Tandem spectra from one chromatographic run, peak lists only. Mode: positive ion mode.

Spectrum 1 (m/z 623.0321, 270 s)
(289.9281 8.4) (331.9416 14.4) (351.9486 9.6) (393.9615 23.5) (413.9692 14.1) (415.9651 13.9) (455.9818 20.9) (457.9787 6.6) (475.9886 22.0) (477.9843 38.6) (540.0038 93.1) (541.0050 12.0) (558.0148 33.4) (623.0310 100.0)

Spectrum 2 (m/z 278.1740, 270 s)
(91.0147 48.9) (105.0329 52.1) (117.0355 63.6) (129.0369 23.7) (155.0564 39.3) (178.0518 27.9) (179.0589 30.5) (191.0610 100.0) (192.0667 23.0) (203.0626 29.6) (204.0702 35.5) (205.0780 56.4) (218.0871 66.4) (233.1117 60.3)

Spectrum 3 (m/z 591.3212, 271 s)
(105.0318 4.2) (117.0353 5.4) (191.0596 4.4) (195.0621 6.6) (233.1112 22.8) (234.1187 2.4) (268.0783 3.5) (278.1739 100.0) (279.1765 15.9) (280.1796 3.9) (336.1066 11.1) (337.1086 2.0) (342.9011 3.4)

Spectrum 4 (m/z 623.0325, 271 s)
(289.9280 8.4) (331.9414 14.0) (351.9500 8.7) (393.9620 23.7) (413.9692 15.4) (415.9648 14.9) (455.9819 20.1) (457.9781 6.3) (475.9890 24.6) (477.9851 38.7) (540.0034 98.6) (541.0052 11.0) (558.0146 30.9) (623.0317 100.0)

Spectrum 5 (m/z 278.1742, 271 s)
(91.0147 45.1) (105.0329 49.1) (117.0348 57.3) (129.0371 25.1) (155.0566 35.2) (178.0517 24.9) (179.0597 28.1) (191.0606 100.0) (203.0630 26.6) (204.0697 38.4) (205.0779 41.9) (218.0873 59.4) (233.1118 57.1) (278.1729 26.0)

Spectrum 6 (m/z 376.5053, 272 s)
(130.9697 9.1) (148.9818 19.3) (166.9975 15.8) (216.9273 15.8) (234.9410 10.5) (252.9532 17.1) (268.0778 9.5) (270.9611 11.3) (274.9583 9.0) (292.9719 17.5) (313.1018 8.5) (318.2257 11.0) (336.1079 100.0) (337.1128 18.8)

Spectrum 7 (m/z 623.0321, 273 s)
(289.9283 7.0) (331.9422 13.9) (351.9491 9.3) (393.9620 22.9) (413.9696 14.9) (415.9644 13.7) (455.9817 20.2) (457.9767 5.9) (475.9888 21.2) (477.9848 41.6) (540.0031 100.0) (541.0070 11.8) (558.0151 32.6) (623.0313 98.0)

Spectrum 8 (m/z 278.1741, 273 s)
(91.0154 34.4) (105.0330 50.3) (117.0350 70.8) (155.0562 38.8) (178.0522 22.4) (179.0590 35.3) (191.0609 100.0) (192.0661 24.6) (203.0627 30.0) (204.0691 31.9) (205.0779 54.6) (218.0865 62.8) (233.1123 62.5) (278.1729 28.5)

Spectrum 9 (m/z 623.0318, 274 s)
(289.9282 8.1) (331.9411 12.8) (351.9496 9.3) (393.9618 26.6) (413.9695 16.9) (415.9648 14.4) (455.9819 20.5) (457.9788 6.9) (475.9889 24.5) (477.9846 39.4) (540.0035 97.8) (541.0063 11.6) (558.0144 33.8) (623.0314 100.0)

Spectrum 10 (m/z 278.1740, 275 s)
(91.0150 45.1) (105.0332 54.5) (117.0350 46.9) (129.0378 21.3) (155.0559 39.5) (178.0521 22.6) (179.0588 39.3) (191.0608 100.0) (203.0616 31.6) (204.0697 40.0) (205.0773 62.7) (218.0864 62.0) (233.1113 63.3) (278.1741 21.5)

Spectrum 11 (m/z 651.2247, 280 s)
(336.1090 68.9) (337.0926 100.0) (338.0958 20.3) (339.0972 2.4)

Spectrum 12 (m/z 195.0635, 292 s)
(69.0001 3.1) (83.0193 8.2) (98.0211 2.7) (109.0033 3.5) (110.0355 23.0) (111.0200 3.0) (123.0091 16.7) (138.0346 100.0) (139.0377 9.1) (195.0634 25.4)

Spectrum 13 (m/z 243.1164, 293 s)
(98.9373 100.0) (102.9312 3.7) (103.0163 6.8) (116.9510 55.8) (117.9546 3.2) (120.0456 8.2) (124.0534 3.6) (134.9637 28.2) (139.9696 4.7) (152.9784 16.4) (154.0448 13.7) (157.9834 4.2) (160.9895 4.5) (243.1129 6.2)

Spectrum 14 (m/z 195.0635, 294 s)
(83.0192 9.9) (98.0216 3.1) (109.0037 4.8) (110.0350 27.7) (111.0198 2.6) (123.0086 18.2) (138.0349 100.0) (139.0377 8.6) (154.0434 3.3) (195.0632 20.9)

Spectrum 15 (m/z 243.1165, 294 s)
(70.0185 4.9) (98.0229 8.2) (98.9372 100.0) (102.9324 5.0) (116.9504 33.8) (120.0467 18.2) (134.9645 27.1) (152.9779 18.2) (154.0434 16.2) (157.9836 3.9) (175.9939 5.0) (243.1195 3.7)

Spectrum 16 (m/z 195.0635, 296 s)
(70.0215 2.3) (83.0195 9.5) (98.0212 2.4) (109.0027 4.0) (110.0351 26.2) (123.0093 17.0) (138.0345 100.0) (139.0379 11.0) (154.0444 2.9) (195.0631 25.5)

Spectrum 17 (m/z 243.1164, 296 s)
(70.0201 6.0) (98.0208 9.3) (98.9371 100.0) (102.9296 5.6) (103.0164 5.8) (116.9513 73.6) (120.0452 13.2) (124.0520 7.5) (126.0471 5.1) (134.9654 45.0) (152.9775 15.0) (154.0456 15.1) (155.0526 5.0)

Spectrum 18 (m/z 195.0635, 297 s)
(69.0006 2.5) (83.0197 7.6) (109.0042 4.3) (110.0351 29.2) (111.0381 2.1) (123.0090 16.1) (138.0347 100.0) (139.0371 9.8) (154.0451 3.0) (195.0630 25.4)

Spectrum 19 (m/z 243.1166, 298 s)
(98.0190 4.8) (98.9374 100.0) (116.9506 45.3) (120.0465 22.5) (124.0565 3.7) (134.9653 27.2) (139.9686 3.7) (152.9778 9.7) (154.0450 21.2)

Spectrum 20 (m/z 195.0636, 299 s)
(69.0007 3.2) (70.0206 2.1) (83.0190 6.6) (98.0220 2.1) (109.0027 4.7) (110.0353 26.8) (123.0093 15.3) (138.0347 100.0) (139.0377 6.6) (154.0445 2.7) (195.0632 23.7)

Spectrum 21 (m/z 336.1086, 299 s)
(98.9376 5.7) (104.9553 10.3) (116.9526 2.8) (134.9643 3.0) (186.9708 1.6) (292.9696 2.4) (308.0745 6.4) (336.1080 100.0)

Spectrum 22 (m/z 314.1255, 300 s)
(98.9364 2.4) (116.9511 2.0) (184.0875 5.4) (185.0907 2.5) (212.0830 11.5) (213.0883 2.7) (268.0797 100.0) (269.0830 14.2) (286.0907 10.6)

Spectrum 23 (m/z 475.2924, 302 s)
(182.9250 5.6) (251.0271 100.0) (252.0298 14.9) (262.9633 7.0) (307.0954 72.9) (308.0972 15.7) (363.1626 44.1) (419.2271 5.5)

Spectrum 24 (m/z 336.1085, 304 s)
(104.9550 11.8) (116.9536 1.7) (148.9813 1.6) (252.9527 2.6) (274.9622 1.9) (289.0897 2.3) (292.9725 2.4) (308.0760 9.4) (309.0786 6.2) (336.1084 100.0)

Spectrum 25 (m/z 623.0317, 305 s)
(289.9266 8.3) (331.9411 15.0) (351.9488 9.4) (393.9614 26.3) (413.9690 14.7) (415.9647 15.5) (455.9811 23.7) (457.9788 7.1) (475.9887 24.6) (477.9852 38.6) (540.0038 97.2) (541.0056 11.3) (558.0155 33.3) (623.0312 100.0)

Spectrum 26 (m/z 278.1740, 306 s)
(91.0145 37.9) (105.0328 52.5) (117.0351 59.1) (129.0370 22.7) (155.0571 48.5) (178.0517 35.9) (179.0601 33.8) (191.0609 100.0) (203.0627 40.6) (204.0693 32.3) (205.0775 50.9) (218.0875 62.8) (233.1117 73.6) (278.1741 32.4)

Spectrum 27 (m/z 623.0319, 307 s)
(289.9278 7.9) (331.9405 13.7) (351.9493 10.2) (393.9616 25.1) (413.9687 17.2) (415.9655 14.2) (455.9816 20.8) (457.9779 7.1) (475.9890 23.3) (477.9846 39.1) (540.0040 96.4) (541.0056 10.6) (558.0145 34.4) (623.0315 100.0)

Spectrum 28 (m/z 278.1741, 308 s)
(91.0149 45.0) (105.0325 47.3) (117.0353 54.0) (129.0368 21.2) (155.0566 29.3) (178.0511 24.9) (179.0599 29.0) (191.0614 100.0) (192.0676 23.0) (203.0616 28.9) (204.0693 30.3) (205.0774 42.5) (218.0869 55.8) (233.1121 53.5)

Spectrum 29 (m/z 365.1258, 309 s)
(104.9952 4.2) (130.9695 3.4) (195.0678 4.0) (211.1210 12.3) (243.0810 8.8) (303.1058 4.1) (365.1264 100.0)

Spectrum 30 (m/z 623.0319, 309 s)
(289.9289 8.0) (331.9411 12.2) (351.9480 9.3) (393.9619 24.9) (413.9685 14.8) (415.9634 13.2) (455.9815 19.9) (457.9756 5.6) (475.9890 22.0) (477.9850 40.6) (540.0032 93.0) (541.0059 10.6) (558.0150 30.7) (623.0314 100.0)

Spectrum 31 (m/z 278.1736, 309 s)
(91.0147 51.1) (105.0332 56.4) (117.0354 66.7) (155.0563 42.9) (178.0519 30.0) (179.0594 31.9) (191.0609 100.0) (192.0658 25.7) (203.0631 33.5) (204.0696 40.4) (205.0775 62.5) (218.0867 67.3) (233.1133 77.4) (278.1746 30.3)

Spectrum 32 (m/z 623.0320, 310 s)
(289.9284 6.7) (331.9410 13.6) (351.9490 10.0) (393.9618 25.1) (413.9693 14.9) (415.9644 15.6) (455.9815 19.7) (457.9766 6.9) (475.9892 23.4) (477.9838 40.3) (540.0034 94.7) (541.0057 12.0) (558.0149 31.0) (623.0316 100.0)

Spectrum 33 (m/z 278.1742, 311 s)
(91.0145 46.7) (105.0327 51.8) (117.0351 68.5) (129.0367 31.1) (155.0556 38.1) (179.0595 35.0) (191.0608 100.0) (192.0665 26.9) (203.0623 33.6) (204.0691 35.9) (205.0778 61.7) (218.0874 62.4) (233.1116 81.5) (278.1725 28.8)

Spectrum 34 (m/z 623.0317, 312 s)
(269.9202 5.7) (289.9285 7.9) (331.9421 14.4) (351.9496 9.5) (393.9621 24.1) (413.9694 15.6) (415.9649 12.9) (455.9814 19.8) (475.9893 24.3) (477.9844 38.5) (540.0042 100.0) (541.0052 10.9) (558.0155 31.1) (623.0318 98.6)

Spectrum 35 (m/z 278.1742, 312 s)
(91.0149 36.0) (105.0330 47.9) (117.0349 67.0) (129.0371 28.6) (155.0560 41.9) (179.0583 41.3) (191.0609 100.0) (192.0665 28.6) (203.0622 28.5) (204.0697 37.8) (205.0780 52.1) (218.0876 68.2) (233.1122 60.2) (278.1729 26.7)

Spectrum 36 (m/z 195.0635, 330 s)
(69.0001 2.1) (70.0207 2.3) (83.0192 9.0) (98.0224 2.5) (109.0034 6.5) (110.0353 23.6) (123.0090 18.5) (124.0778 2.9) (138.0346 100.0) (139.0381 8.5) (154.0439 3.2) (195.0634 29.4)

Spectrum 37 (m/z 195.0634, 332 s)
(70.0208 2.3) (83.0198 5.5) (98.0215 3.2) (109.0034 5.5) (110.0354 25.8) (111.0202 2.1) (111.0392 2.6) (123.0093 15.0) (138.0343 100.0) (139.0376 8.1) (154.0439 2.3) (195.0634 27.9)

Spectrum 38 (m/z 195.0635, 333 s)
(83.0189 8.9) (98.0226 2.4) (109.0032 6.4) (110.0356 27.3) (111.0194 2.3) (111.0393 2.4) (123.0089 20.4) (124.0105 2.4) (138.0346 100.0) (139.0373 7.0) (154.0439 3.3) (195.0623 24.8)

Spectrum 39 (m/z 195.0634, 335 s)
(68.9998 5.2) (83.0194 10.2) (98.0224 2.9) (109.0034 4.9) (110.0355 30.0) (111.0206 3.1) (123.0094 18.2) (138.0347 100.0) (139.0381 8.3) (154.0435 2.9) (195.0634 27.2)

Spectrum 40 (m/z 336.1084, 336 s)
(104.9553 26.9) (116.9525 2.4) (186.9691 4.4) (308.0744 9.1) (336.1080 100.0)

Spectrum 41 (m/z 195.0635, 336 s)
(69.0006 2.1) (83.0192 7.0) (98.0222 2.2) (109.0032 2.9) (110.0348 27.4) (123.0095 17.5) (138.0348 100.0) (139.0374 8.3) (154.0447 3.3) (195.0632 24.3)

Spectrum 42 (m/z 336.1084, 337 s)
(90.9363 2.6) (104.9552 38.6) (172.9518 3.6) (186.9715 8.7) (308.0751 9.8) (336.1078 100.0)

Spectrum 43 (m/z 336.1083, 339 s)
(90.9388 4.4) (104.9550 37.3) (105.9558 3.7) (172.9522 3.3) (186.9709 9.2) (308.0740 5.9) (309.0827 2.6) (336.1083 100.0)

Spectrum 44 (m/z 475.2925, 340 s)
(104.9570 6.5) (186.9698 4.7) (228.9646 2.8) (251.0279 100.0) (252.0317 19.4) (269.0410 4.9) (307.0957 88.3) (308.0969 14.4) (325.1059 3.1) (363.1614 69.0) (364.1631 12.7) (365.1700 2.3) (419.2235 3.4) (473.3392 3.7)

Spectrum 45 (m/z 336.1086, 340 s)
(104.9557 31.9) (172.9553 2.9) (176.0399 2.8) (186.9710 10.4) (308.0732 11.8) (336.1077 100.0)

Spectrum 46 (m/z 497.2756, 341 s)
(104.9559 16.6) (182.9263 4.4) (186.9691 12.2) (211.1242 4.1) (262.9637 4.0) (268.9788 5.4) (336.1093 6.2) (385.1449 5.9) (441.2109 39.1) (442.2114 12.5) (497.2751 100.0)

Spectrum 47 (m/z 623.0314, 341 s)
(289.9275 7.8) (331.9420 14.2) (351.9494 10.5) (393.9618 23.6) (413.9692 12.8) (415.9645 13.2) (455.9818 21.2) (457.9759 7.6) (475.9889 26.5) (477.9848 40.7) (540.0034 100.0) (541.0057 11.2) (558.0142 37.2) (623.0312 95.7)

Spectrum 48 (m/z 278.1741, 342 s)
(91.0148 50.5) (105.0322 52.4) (117.0350 52.9) (129.0372 24.2) (155.0556 30.1) (178.0497 22.7) (179.0591 26.1) (191.0607 100.0) (192.0664 29.4) (203.0640 25.2) (204.0702 33.2) (205.0771 48.6) (218.0866 55.1) (233.1117 60.8)

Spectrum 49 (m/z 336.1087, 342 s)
(104.9553 47.8) (172.9558 4.4) (176.0391 3.0) (186.9696 7.9) (308.0756 6.3) (336.1080 100.0)

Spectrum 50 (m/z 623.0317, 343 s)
(289.9269 7.7) (331.9412 13.4) (351.9496 7.9) (393.9615 28.8) (413.9691 17.4) (415.9646 16.8) (455.9815 21.6) (457.9760 5.8) (475.9884 24.9) (477.9847 43.7) (540.0033 100.0) (541.0068 12.9) (558.0155 37.8) (623.0316 99.7)

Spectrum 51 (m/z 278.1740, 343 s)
(91.0151 37.8) (105.0329 61.9) (117.0355 68.3) (155.0565 43.5) (178.0516 30.7) (179.0591 29.2) (191.0611 100.0) (192.0670 29.1) (203.0630 27.6) (204.0700 36.4) (205.0775 69.1) (218.0867 69.9) (233.1124 57.6) (278.1721 27.2)

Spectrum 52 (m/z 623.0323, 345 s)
(289.9283 7.6) (331.9413 14.3) (351.9481 9.2) (393.9618 23.7) (413.9700 13.9) (415.9645 16.4) (455.9823 19.4) (457.9790 7.0) (475.9897 21.9) (477.9846 40.3) (540.0031 100.0) (541.0042 9.8) (558.0143 31.9) (623.0317 90.7)

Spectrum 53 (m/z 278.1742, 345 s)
(91.0152 36.9) (105.0328 66.4) (115.0201 19.5) (117.0348 63.3) (178.0509 35.3) (179.0593 36.4) (191.0606 100.0) (192.0659 24.8) (203.0627 22.1) (204.0699 19.8) (205.0766 66.7) (218.0869 65.3) (233.1120 69.9) (278.1748 25.8)

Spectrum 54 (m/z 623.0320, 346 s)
(289.9279 8.0) (331.9422 13.6) (351.9500 10.2) (393.9614 25.9) (413.9697 17.6) (415.9649 16.1) (455.9816 21.7) (457.9777 6.9) (475.9886 27.6) (477.9847 41.2) (540.0031 99.1) (541.0062 10.2) (558.0139 34.9) (623.0323 100.0)

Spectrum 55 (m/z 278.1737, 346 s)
(91.0148 37.1) (105.0333 54.7) (117.0350 76.1) (129.0376 30.5) (155.0565 35.0) (178.0511 39.5) (179.0584 37.0) (191.0609 100.0) (192.0658 31.8) (203.0623 27.6) (204.0697 39.3) (205.0766 56.8) (218.0871 76.4) (233.1119 63.5)

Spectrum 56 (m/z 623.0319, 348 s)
(289.9272 8.9) (331.9407 18.8) (351.9499 11.7) (393.9617 30.2) (413.9700 17.4) (415.9648 14.1) (455.9815 26.3) (457.9758 7.3) (475.9896 26.8) (477.9848 42.0) (540.0038 100.0) (541.0067 11.4) (558.0143 35.7) (623.0314 96.5)

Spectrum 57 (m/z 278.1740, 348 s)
(91.0143 61.2) (105.0330 65.6) (117.0349 74.8) (155.0558 47.3) (178.0506 28.2) (179.0587 47.6) (191.0599 100.0) (192.0666 28.7) (203.0616 55.6) (204.0696 34.8) (205.0788 59.4) (218.0868 83.1) (233.1122 78.7) (278.1736 28.7)

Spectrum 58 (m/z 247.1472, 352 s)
(98.0213 5.4) (104.9542 4.5) (107.0249 5.2) (120.0468 14.6) (124.0527 100.0) (125.0548 9.7) (148.0565 24.8) (154.0431 14.3) (165.0855 11.9) (189.0887 4.2)

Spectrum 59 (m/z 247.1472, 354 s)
(83.0173 3.8) (107.0243 5.6) (124.0538 100.0) (125.0560 5.4) (148.0561 39.2) (154.0453 12.2) (164.8900 4.0) (165.0858 8.8)

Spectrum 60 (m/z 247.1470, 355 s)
(80.9059 3.5) (98.0209 4.1) (107.0222 6.3) (124.0533 100.0) (125.0568 3.6) (148.0574 17.4) (154.0465 10.7) (165.0829 4.2)

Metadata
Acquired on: impact HD
Sample: run type: pooled QC
Data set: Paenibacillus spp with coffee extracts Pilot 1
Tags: Paenibacillus, Coffee
